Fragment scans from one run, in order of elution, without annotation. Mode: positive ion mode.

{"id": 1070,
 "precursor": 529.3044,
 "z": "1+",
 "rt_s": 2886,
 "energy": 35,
 "peak_list": [[174.913, 330], [209.066, 326], [381.142, 300], [409.266, 522], [409.292, 408], [453.890, 301], [483.470, 465], [483.765, 419], [492.823, 340], [502.294, 1000]]}

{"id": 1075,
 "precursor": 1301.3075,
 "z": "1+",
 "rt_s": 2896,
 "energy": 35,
 "peak_list": [[409.271, 948], [502.286, 672], [552.515, 523], [613.903, 769], [650.010, 1000], [753.041, 263], [789.293, 594], [793.842, 411], [850.028, 655], [939.500, 296]]}

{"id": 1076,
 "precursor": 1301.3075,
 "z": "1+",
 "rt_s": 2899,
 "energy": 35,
 "peak_list": [[409.267, 636], [502.279, 901], [552.500, 1000], [588.917, 357], [632.297, 290], [650.007, 812], [789.282, 771], [838.043, 280], [849.997, 669], [1031.689, 280]]}

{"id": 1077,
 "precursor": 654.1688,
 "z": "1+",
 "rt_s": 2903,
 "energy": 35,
 "peak_list": [[409.278, 500], [480.455, 801], [522.121, 659], [526.163, 906], [552.467, 775], [552.525, 507], [581.603, 1000], [613.846, 625], [613.912, 958], [649.987, 935]]}

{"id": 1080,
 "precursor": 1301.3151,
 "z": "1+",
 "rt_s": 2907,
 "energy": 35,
 "peak_list": [[409.004, 473], [409.261, 745], [480.460, 741], [526.173, 975], [581.559, 849], [613.861, 864], [649.991, 1000], [650.019, 912], [800.528, 446], [1143.224, 827]]}

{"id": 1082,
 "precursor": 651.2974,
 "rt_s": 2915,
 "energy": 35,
 "peak_list": [[271.060, 1000], [272.063, 126], [433.112, 84], [475.123, 35], [519.112, 572], [520.116, 64], [565.155, 53]]}

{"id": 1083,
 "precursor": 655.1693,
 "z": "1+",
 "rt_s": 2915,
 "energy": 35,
 "peak_list": [[219.236, 257], [315.732, 318], [316.148, 176], [409.276, 522], [425.026, 275], [502.292, 436], [552.518, 885], [564.261, 184], [613.907, 1000], [650.019, 649]]}

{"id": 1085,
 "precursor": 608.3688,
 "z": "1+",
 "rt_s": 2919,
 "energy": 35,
 "peak_list": [[235.073, 261], [235.100, 456], [315.739, 820], [368.363, 346], [390.357, 267], [421.808, 301], [489.327, 326], [489.890, 270], [573.328, 1000], [594.562, 273]]}

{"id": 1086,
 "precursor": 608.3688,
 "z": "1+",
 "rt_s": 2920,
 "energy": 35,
 "peak_list": [[191.073, 100], [235.099, 92], [279.126, 53], [367.177, 49], [368.180, 71], [412.207, 42], [456.286, 40], [552.521, 67], [573.329, 48], [574.332, 1000]]}

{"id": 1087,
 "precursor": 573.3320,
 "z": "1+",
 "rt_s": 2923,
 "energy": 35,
 "peak_list": [[297.249, 186], [297.267, 203], [315.733, 347], [334.876, 259], [409.279, 808], [488.038, 213], [501.989, 195], [502.291, 612], [552.522, 1000], [556.669, 326]]}

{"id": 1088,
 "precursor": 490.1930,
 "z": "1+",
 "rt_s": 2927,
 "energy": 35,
 "peak_list": [[163.876, 189], [180.918, 195], [207.102, 1000], [247.081, 189], [334.875, 330], [354.401, 194], [357.137, 342], [416.692, 167], [416.838, 258], [420.993, 224]]}

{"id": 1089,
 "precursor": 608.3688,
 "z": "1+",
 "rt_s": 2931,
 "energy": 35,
 "peak_list": [[202.988, 194], [241.746, 199], [382.310, 201], [394.661, 417], [495.313, 209], [495.372, 301], [503.104, 218], [552.527, 1000], [552.594, 246], [570.811, 266]]}

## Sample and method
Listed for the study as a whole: Petroselinum crispum, blank sample
Mass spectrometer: LTQ-FT (Thermo Fisher Scientific)
Sample: organism: Petroselinum crispum; tissue: shoot; cultivar: Paramount; treatment: greenhouse grown, 34S labeled
Project: LC-MS analysis of parsley
Repository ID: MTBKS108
